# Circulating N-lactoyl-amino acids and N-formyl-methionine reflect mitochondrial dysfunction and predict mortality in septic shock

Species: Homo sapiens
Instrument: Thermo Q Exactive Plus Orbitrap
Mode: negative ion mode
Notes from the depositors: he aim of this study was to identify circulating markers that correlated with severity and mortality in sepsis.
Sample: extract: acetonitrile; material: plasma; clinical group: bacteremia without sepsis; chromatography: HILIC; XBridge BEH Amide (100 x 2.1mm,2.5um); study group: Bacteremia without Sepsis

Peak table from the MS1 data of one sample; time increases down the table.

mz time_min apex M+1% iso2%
117.047 2.73 3.3e4 - -
221.067 2.73 3.1e4 - -
114.936 2.73 2.8e4 - -
131.035 2.75 2.4e5 - -
243.105 2.75 8.9e4 - -
260.064 2.75 6.9e4 - -
140.047 2.75 5.9e4 - -
511.302 2.75 5.7e4 - -
117.063 2.75 5.7e4 - -
317.017 2.75 4.2e4 - -
233.104 2.75 3.3e4 - -
184.986 2.75 3.0e4 - -
143.108 2.77 6.7e5 11 -
200.017 2.77 4.7e5 - -
125.036 2.77 1.6e5 - -
381.156 2.77 1.2e5 23 -
167.066 2.77 1.2e5 - -
154.062 2.77 6.2e4 - -
183.061 2.77 6.0e4 - -
339.002 2.77 3.9e4 - -
119.068 2.77 3.8e4 - -
107.025 2.77 3.3e4 - -
363.076 2.77 2.8e4 - -
257.078 2.79 4.5e5 11 -
227.087 2.79 1.8e5 - -
136.052 2.79 1.3e5 - -
203.042 2.79 1.0e5 - -
215.990 2.79 5.4e4 - -
345.094 2.79 5.2e4 - -
317.099 2.79 4.8e4 - -
104.026 2.79 4.4e4 - -
205.039 2.79 4.1e4 - -
310.015 2.79 4.0e4 - -
337.004 2.79 3.8e4 - -
117.038 2.79 3.5e4 - -
307.005 2.79 3.2e4 - -
155.108 2.79 2.7e4 - -
197.007 2.81 5.7e5 - -
320.074 2.81 3.5e5 12 -
87.036 2.81 1.8e5 - -
117.014 2.81 1.7e5 - -
165.092 2.81 1.2e5 - -
86.970 2.81 1.2e5 - -
125.024 2.81 1.2e5 18 -
144.967 2.81 9.2e4 - -
99.045 2.81 9.0e4 - -
212.981 2.81 6.2e4 - -
265.057 2.81 5.8e4 - -
90.023 2.81 4.3e4 - -
426.094 2.81 4.3e4 - -
241.218 2.81 3.3e4 - -
87.014 2.81 3.3e4 - -
497.178 2.83 3.6e4 - -
203.027 2.85 9.8e4 - -
89.990 2.85 7.6e4 - -
151.997 2.85 4.8e4 - -
171.986 2.85 3.9e4 - -
127.001 2.87 2.1e5 - -
230.064 2.87 6.6e4 - -
436.136 2.87 5.7e4 - -
398.124 2.87 3.6e4 - -
349.242 2.87 3.5e4 - -
220.887 2.87 3.2e4 - -
500.281 2.87 3.0e4 - -
349.091 2.87 2.8e4 - -
169.012 2.89 3.2e5 - -
133.051 2.89 1.7e5 - -
90.022 2.89 1.0e5 - -
196.976 2.89 6.4e4 - -
279.125 2.89 4.4e4 - -
157.051 2.89 3.9e4 - -
160.912 2.89 3.4e4 - -
300.040 2.89 3.2e4 - -
117.059 2.91 2.5e5 13 88
217.089 2.91 1.5e5 - -
84.009 2.91 1.5e5 - -
172.022 2.91 1.4e5 - -
221.999 2.91 7.8e4 - -
130.011 2.91 6.8e4 - -
200.033 2.91 5.9e4 - -
295.807 2.91 5.5e4 - -
102.010 2.91 3.8e4 - -
216.093 2.91 3.4e4 - -
90.023 2.91 3.3e4 - -
477.215 2.91 3.1e4 - -
239.060 2.91 3.0e4 - -
234.963 2.91 2.7e4 - -
128.035 2.93 3.6e5 - -
117.060 2.93 2.6e5 12 84
117.097 2.93 1.7e5 - -
117.013 2.93 1.5e5 - -
218.989 2.93 9.4e4 - -
102.038 2.93 6.8e4 - -
288.049 2.93 3.1e4 - -
99.009 2.95 3.2e5 - -
117.052 2.95 1.8e5 - -
87.012 2.95 1.5e5 - -
132.075 2.95 6.5e4 - -
263.029 2.95 6.1e4 - -
137.024 2.95 5.3e4 - -
117.072 2.95 3.8e4 - -
151.061 2.97 2.3e5 - -
117.052 2.97 2.3e5 - -
199.059 2.97 1.1e5 - -
123.056 2.97 3.4e4 - -
357.180 2.97 2.8e4 - -
284.089 3.00 3.9e5 11 -
152.047 3.00 4.7e4 - -
84.029 3.00 3.8e4 - -
143.021 3.00 3.4e4 - -
470.289 3.00 3.2e4 - -
261.075 3.02 8.1e4 - -
341.110 3.02 5.9e4 - -
101.981 3.02 3.9e4 - -
246.981 3.02 3.1e4 - -
147.066 3.04 4.8e5 - -
91.030 3.04 2.3e5 - -
148.983 3.04 4.5e4 - -
194.004 3.04 4.3e4 - -
156.991 3.06 3.0e5 - -
124.002 3.06 2.1e5 - -
177.040 3.06 2.0e5 - -
344.659 3.06 1.0e5 - -
181.010 3.06 6.5e4 - -
100.986 3.06 5.5e4 - -
182.989 3.06 3.9e4 - -
266.028 3.06 3.5e4 - -
229.002 3.06 3.3e4 - -
213.002 3.06 3.1e4 - -
223.020 3.06 2.9e4 - -
154.947 3.06 2.8e4 - -
157.013 3.08 2.8e5 - -
146.966 3.08 1.8e5 - -
275.997 3.08 4.4e4 - -
141.092 3.10 3.0e5 9 -
192.990 3.10 2.7e5 - -
194.987 3.10 7.8e4 - -
74.962 3.10 5.8e4 - -
236.010 3.10 5.5e4 - -
135.012 3.10 3.6e4 - -
218.730 3.10 3.0e4 - -
306.058 3.12 3.6e5 12 -
119.947 3.12 1.9e5 - -
106.041 3.12 9.1e4 - -
435.090 3.12 7.4e4 - -
407.281 3.12 6.4e4 - -
121.944 3.12 6.1e4 - -
297.051 3.12 3.1e4 - -
73.030 3.14 4.9e5 - -
135.066 3.14 8.3e4 - -
425.121 3.14 6.8e4 - -
807.523 3.14 3.9e4 - -
213.017 3.16 5.5e5 6 32
290.919 3.16 4.3e5 - -
303.083 3.16 1.0e5 - -
186.056 3.16 9.6e4 - -
320.066 3.16 9.3e4 - -
195.088 3.16 8.9e4 - -
302.899 3.16 8.2e4 - -
228.966 3.16 6.8e4 - -
254.943 3.16 5.2e4 - -
196.843 3.16 4.0e4 - -
94.005 3.16 2.8e4 - -
250.949 3.18 5.8e5 6 66
154.881 3.18 3.8e5 - -
269.151 3.18 3.2e5 - -
581.240 3.18 2.1e5 33 -
337.041 3.18 1.5e5 - -
783.478 3.18 1.5e5 40 -
201.027 3.18 1.4e5 - -
168.858 3.18 1.1e5 - -
317.066 3.18 9.1e4 - -
194.906 3.18 8.9e4 - -
304.897 3.18 8.7e4 - -
443.075 3.18 8.3e4 - -
152.035 3.18 7.4e4 - -
220.065 3.18 6.4e4 - -
597.128 3.18 6.3e4 - -
224.819 3.18 5.6e4 - -
292.916 3.18 5.3e4 - -
266.923 3.18 5.3e4 - -
208.935 3.20 7.4e5 - -
221.030 3.20 7.1e5 11 -
85.030 3.20 5.7e5 - -
92.026 3.20 4.5e5 - -
108.902 3.20 4.4e5 - -
227.056 3.20 3.5e5 - -
210.842 3.20 3.2e5 - -
136.028 3.20 3.1e5 - -
344.157 3.20 2.7e5 - -
293.998 3.20 2.6e5 - -
110.025 3.20 2.4e5 - -
369.083 3.20 2.4e5 - -
149.045 3.20 2.4e5 - -
175.025 3.20 2.1e5 - -
144.045 3.20 2.1e5 - -
349.167 3.20 1.9e5 37 -
208.845 3.20 1.9e5 - -
261.008 3.20 1.9e5 - -
328.162 3.20 1.4e5 35 -
